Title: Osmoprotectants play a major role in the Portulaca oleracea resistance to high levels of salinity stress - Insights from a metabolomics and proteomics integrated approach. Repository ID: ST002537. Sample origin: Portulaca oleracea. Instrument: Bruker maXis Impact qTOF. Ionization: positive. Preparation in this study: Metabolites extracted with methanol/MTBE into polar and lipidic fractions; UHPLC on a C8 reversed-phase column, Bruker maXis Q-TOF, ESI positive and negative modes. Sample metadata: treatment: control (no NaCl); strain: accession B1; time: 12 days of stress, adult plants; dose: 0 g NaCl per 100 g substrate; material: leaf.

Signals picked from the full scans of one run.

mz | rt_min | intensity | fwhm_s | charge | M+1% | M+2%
1557.951 | 0.08 | 5.0e3 | 3 | 1 | 36 | -
392.287 | 0.08 | 4.6e3 | 4 | - | - | -
391.392 | 0.08 | 4.6e3 | 1 | - | - | -
311.295 | 0.08 | 4.1e3 | 3 | - | - | -
387.362 | 0.08 | 4.0e3 | 3 | - | - | -
310.236 | 0.08 | 4.0e3 | 4 | - | - | -
385.344 | 0.08 | 3.8e3 | 3 | - | - | -
399.358 | 0.08 | 3.8e3 | 3 | - | - | -
401.377 | 0.08 | 3.4e3 | 3 | - | - | -
289.180 | 0.08 | 3.2e3 | 5 | - | - | -
531.476 | 0.08 | 2.9e3 | 3 | - | - | -
796.737 | 0.08 | 2.9e3 | 3 | - | - | -
433.440 | 0.08 | 2.9e3 | 3 | - | - | -
1310.976 | 0.08 | 2.6e3 | 3 | - | - | -
415.393 | 0.08 | 2.6e3 | 3 | - | - | -
447.455 | 0.08 | 2.4e3 | 3 | - | - | -
383.331 | 0.08 | 2.3e3 | 4 | - | - | -
501.467 | 0.08 | 2.3e3 | 3 | - | - | -
427.384 | 0.08 | 2.1e3 | 4 | - | - | -
585.559 | 0.08 | 2.1e3 | 3 | - | - | -
1057.981 | 0.08 | 2.0e3 | 3 | - | - | -
473.435 | 0.08 | 2.0e3 | 3 | - | - | -
543.513 | 0.08 | 2.0e3 | 2 | - | - | -
429.408 | 0.08 | 1.9e3 | 3 | - | - | -
748.037 | 0.08 | 1.8e3 | 3 | - | - | -
293.175 | 0.09 | 1.7e5 | 3 | 1 | 17 | -
294.206 | 0.09 | 6.9e4 | 3 | 1 | 16 | -
663.454 | 0.09 | 3.6e4 | 2 | 1 | 43 | 11
303.268 | 0.09 | 2.2e4 | 3 | 1 | 30 | -
550.629 | 0.09 | 1.8e4 | 3 | 1 | 41 | 9
652.499 | 0.09 | 1.7e4 | 2 | 1 | 43 | 16
522.597 | 0.09 | 1.6e4 | 3 | 1 | 44 | 10
680.480 | 0.09 | 1.5e4 | 2 | - | - | -
608.473 | 0.09 | 1.4e4 | 2 | 1 | 38 | 16
310.201 | 0.09 | 1.3e4 | 3 | - | - | -
696.524 | 0.09 | 1.3e4 | 2 | 1 | 41 | 17
368.425 | 0.09 | 1.1e4 | 2 | 1 | 35 | -
740.551 | 0.09 | 9.6e3 | 2 | 1 | 38 | -
309.279 | 0.09 | 8.5e3 | 3 | - | - | -
626.660 | 0.09 | 7.8e3 | 3 | 1 | 52 | -
598.628 | 0.09 | 7.7e3 | 3 | 1 | 48 | -
650.482 | 0.09 | 7.0e3 | 2 | 1 | 44 | -
363.313 | 0.09 | 6.8e3 | 2 | - | - | -
1307.966 | 0.09 | 6.6e3 | 3 | 1 | 36 | -
285.220 | 0.09 | 6.6e3 | 3 | 1 | 20 | -
494.566 | 0.09 | 6.5e3 | 2 | 1 | 50 | -
694.509 | 0.09 | 6.4e3 | 2 | - | - | -
329.283 | 0.09 | 6.2e3 | 3 | 1 | 35 | -
606.457 | 0.09 | 5.9e3 | 2 | - | - | -
694.140 | 0.09 | 5.7e3 | 3 | 1 | 50 | -
313.252 | 0.09 | 5.5e3 | 3 | 1 | 30 | -
520.420 | 0.09 | 5.0e3 | 2 | - | - | -
312.362 | 0.09 | 4.7e3 | 2 | - | - | -
299.237 | 0.09 | 4.5e3 | 3 | 1 | 31 | -
337.310 | 0.09 | 4.3e3 | 3 | 1 | 31 | -
784.577 | 0.09 | 4.3e3 | 2 | 1 | 38 | -
327.268 | 0.09 | 4.3e3 | 3 | 1 | 23 | -
305.247 | 0.09 | 4.1e3 | 3 | - | - | -
292.154 | 0.09 | 3.4e3 | 3 | - | - | -
326.269 | 0.09 | 3.3e3 | 2 | - | - | -
562.432 | 0.09 | 3.3e3 | 2 | - | - | -
738.535 | 0.09 | 3.3e3 | 2 | 1 | 52 | -
312.253 | 0.09 | 3.0e3 | 2 | - | - | -
365.341 | 0.09 | 2.7e3 | 3 | - | - | -
502.375 | 0.09 | 2.7e3 | 2 | - | - | -
570.597 | 0.09 | 2.7e3 | 3 | 1 | 52 | -
332.331 | 0.09 | 2.5e3 | 2 | - | - | -
542.353 | 0.09 | 2.5e3 | 2 | - | - | -
326.198 | 0.09 | 2.5e3 | 3 | - | - | -
1004.794 | 0.09 | 2.4e3 | 2 | - | - | -
296.189 | 0.09 | 2.4e3 | 3 | - | - | -
960.768 | 0.09 | 2.4e3 | 2 | - | - | -
311.237 | 0.09 | 2.3e3 | 2 | - | - | -
958.755 | 0.09 | 2.1e3 | 2 | - | - | -
298.273 | 0.09 | 2.1e3 | 2 | - | - | -
586.379 | 0.09 | 2.0e3 | 2 | - | - | -
828.603 | 0.09 | 2.0e3 | 2 | - | - | -
369.314 | 0.09 | 2.0e3 | 3 | - | - | -
432.280 | 0.09 | 2.0e3 | 2 | - | - | -
351.326 | 0.09 | 1.9e3 | 3 | - | - | -
435.361 | 0.09 | 1.9e3 | 2 | - | - | -
498.327 | 0.09 | 1.8e3 | 2 | - | - | -
536.613 | 0.09 | 1.8e3 | 3 | - | - | -
630.405 | 0.09 | 1.8e3 | 2 | - | - | -
682.486 | 0.09 | 1.7e3 | 2 | - | - | -
340.284 | 0.09 | 1.7e3 | 2 | - | - | -
916.742 | 0.09 | 1.7e3 | 2 | - | - | -
322.048 | 0.09 | 3.5e5 | 2 | 1 | 6 | 1
299.161 | 0.09 | 1.3e4 | 2 | 1 | 15 | -
354.284 | 0.09 | 1.0e4 | 2 | - | - | -
564.446 | 0.09 | 8.6e3 | 2 | 1 | 36 | -
297.240 | 0.09 | 6.5e3 | 2 | - | - | -
285.334 | 0.09 | 4.6e3 | 2 | - | - | -
337.251 | 0.09 | 4.5e3 | 2 | - | - | -
298.239 | 0.09 | 4.3e3 | 2 | - | - | -
325.201 | 0.09 | 4.2e3 | 3 | - | - | -
292.191 | 0.09 | 3.8e3 | 2 | - | - | -
370.222 | 0.09 | 3.8e3 | 3 | - | - | -
300.290 | 0.09 | 3.5e3 | 2 | - | - | -
315.156 | 0.09 | 3.3e3 | 4 | - | - | -
546.399 | 0.09 | 3.1e3 | 2 | - | - | -
590.425 | 0.09 | 3.0e3 | 2 | - | - | -
303.231 | 0.09 | 2.9e3 | 2 | - | - | -
388.394 | 0.09 | 2.8e3 | 2 | - | - | -
377.328 | 0.09 | 2.6e3 | 3 | - | - | -
352.897 | 0.09 | 2.6e3 | 2 | - | - | -
308.032 | 0.09 | 2.4e3 | 2 | - | - | -
309.169 | 0.09 | 2.3e3 | 3 | - | - | -
371.226 | 0.09 | 2.2e3 | 2 | - | - | -
328.321 | 0.09 | 2.2e3 | 4 | - | - | -
298.346 | 0.09 | 2.0e3 | 2 | - | - | -
364.310 | 0.09 | 2.0e3 | 2 | - | - | -
398.303 | 0.09 | 2.0e3 | 2 | - | - | -
1329.947 | 0.09 | 2.0e3 | 3 | - | - | -
326.305 | 0.09 | 1.9e3 | 2 | - | - | -
340.394 | 0.09 | 1.8e3 | 2 | - | - | -
430.913 | 0.10 | 7.8e4 | 2 | 1 | 6 | -
446.887 | 0.10 | 1.5e4 | 2 | - | - | -
838.836 | 0.10 | 1.3e4 | 2 | - | - | -
566.888 | 0.10 | 9.0e3 | 2 | - | - | -
702.861 | 0.10 | 8.9e3 | 2 | - | - | -
294.938 | 0.10 | 8.6e3 | 2 | - | - | -
974.811 | 0.10 | 7.8e3 | 2 | - | - | -
1110.787 | 0.10 | 5.1e3 | 2 | - | - | -
854.810 | 0.10 | 3.5e3 | 2 | - | - | -
1246.759 | 0.10 | 3.3e3 | 3 | - | - | -
355.296 | 0.10 | 2.7e3 | 3 | - | - | -
990.784 | 0.10 | 2.6e3 | 2 | - | - | -
718.835 | 0.10 | 2.3e3 | 2 | - | - | -
295.300 | 0.11 | 6.4e4 | 2 | - | - | -
379.393 | 0.11 | 4.9e3 | 4 | - | - | -
1194.817 | 0.11 | 4.8e3 | 2 | - | - | -
824.768 | 0.11 | 2.5e3 | 4 | - | - | -
302.255 | 0.11 | 2.3e3 | 4 | - | - | -
344.302 | 0.11 | 1.7e3 | 3 | - | - | -
622.029 | 0.12 | 6.0e5 | 2 | 1 | 13 | 2
922.009 | 0.12 | 5.7e5 | 2 | 1 | 15 | 2
1221.989 | 0.12 | 3.5e5 | 2 | 1 | 23 | 4
1521.970 | 0.12 | 1.8e5 | 2 | 1 | 27 | 6
323.330 | 0.12 | 2.8e4 | 2 | 1 | 25 | -
659.983 | 0.14 | 3.6e3 | 3 | - | - | -
1259.943 | 0.14 | 3.9e3 | 3 | 1 | 27 | -
959.963 | 0.15 | 5.3e3 | 3 | 1 | 23 | -
1559.924 | 0.15 | 4.6e3 | 2 | 1 | 37 | -
310.912 | 0.28 | 2.0e3 | 44 | - | - | -
489.806 | 0.36 | 2.9e3 | 2 | - | - | -
471.795 | 0.36 | 2.7e3 | 12 | - | - | -
288.921 | 0.61 | 3.9e3 | 45 | - | - | -
304.895 | 0.72 | 1.8e3 | 9 | - | - | -
457.259 | 0.88 | 1.8e3 | 9 | - | - | -
477.822 | 0.91 | 2.2e3 | 4 | - | - | -
491.837 | 0.92 | 2.3e3 | 7 | - | - | -
339.105 | 0.93 | 2.4e4 | 3 | 1 | 16 | 5
365.105 | 0.93 | 1.5e4 | 3 | 1 | 17 | 9
433.147 | 0.93 | 9.9e3 | 3 | 1 | 24 | -
355.079 | 0.93 | 6.0e3 | 3 | 1 | 22 | -
379.100 | 0.93 | 4.3e3 | 4 | 1 | 30 | -
329.172 | 0.93 | 3.4e3 | 10 | - | - | -
284.957 | 0.93 | 2.8e3 | 3 | - | - | -
337.109 | 0.93 | 2.5e3 | 3 | - | - | -
449.120 | 0.93 | 2.0e3 | 3 | - | - | -
426.154 | 0.93 | 1.8e3 | 3 | - | - | -
463.156 | 0.94 | 4.7e3 | 3 | 1 | 47 | -
334.149 | 0.94 | 4.7e3 | 3 | 1 | 21 | -
415.136 | 0.94 | 4.3e3 | 3 | 1 | 29 | -
325.090 | 0.94 | 3.7e3 | 4 | - | - | -
345.137 | 0.94 | 2.4e3 | 7 | - | - | -
381.081 | 0.94 | 2.3e3 | 3 | - | - | -
317.121 | 0.94 | 2.1e3 | 3 | - | - | -
361.087 | 0.94 | 2.0e3 | 4 | - | - | -
431.112 | 0.94 | 1.9e3 | 4 | - | - | -
447.162 | 0.94 | 1.8e3 | 3 | - | - | -
311.110 | 0.95 | 2.9e3 | 3 | - | - | -
337.092 | 0.95 | 2.1e3 | 4 | - | - | -
321.116 | 0.95 | 1.7e3 | 2 | - | - | -
383.116 | 0.96 | 3.6e3 | 4 | - | - | -
287.110 | 0.96 | 3.4e3 | 4 | - | - | -
323.110 | 0.96 | 3.0e3 | 4 | 1 | 33 | -
426.154 | 0.96 | 1.8e3 | 3 | - | - | -
859.247 | 0.97 | 2.2e3 | 4 | - | - | -
1144.657 | 0.97 | 2.1e3 | 4 | 3 | 198 | -
411.155 | 0.97 | 1.9e3 | 3 | - | - | -
409.183 | 0.98 | 1.0e4 | 4 | 1 | 18 | -
397.134 | 0.98 | 5.9e3 | 4 | 1 | 25 | -
411.198 | 0.98 | 5.2e3 | 5 | 1 | 30 | -
425.159 | 0.98 | 4.4e3 | 4 | - | - | -
371.147 | 0.98 | 3.9e3 | 4 | - | - | -
373.182 | 0.98 | 3.3e3 | 4 | 1 | 41 | -
427.171 | 0.98 | 3.3e3 | 4 | - | - | -
343.128 | 0.98 | 2.8e3 | 4 | - | - | -
326.159 | 0.98 | 2.7e3 | 3 | - | - | -
858.993 | 0.98 | 2.2e3 | 4 | 2 | 54 | -
441.157 | 0.98 | 1.9e3 | 4 | - | - | -
322.915 | 0.98 | 1.8e3 | 7 | - | - | -
355.172 | 0.98 | 6.0e3 | 5 | 1 | 25 | -
413.112 | 0.98 | 3.2e3 | 3 | 1 | 29 | -
375.155 | 0.98 | 2.8e3 | 2 | - | - | -
357.145 | 0.98 | 2.4e3 | 4 | - | - | -
289.090 | 0.98 | 1.9e3 | 5 | - | - | -
441.246 | 0.99 | 4.6e3 | 3 | 1 | 27 | -
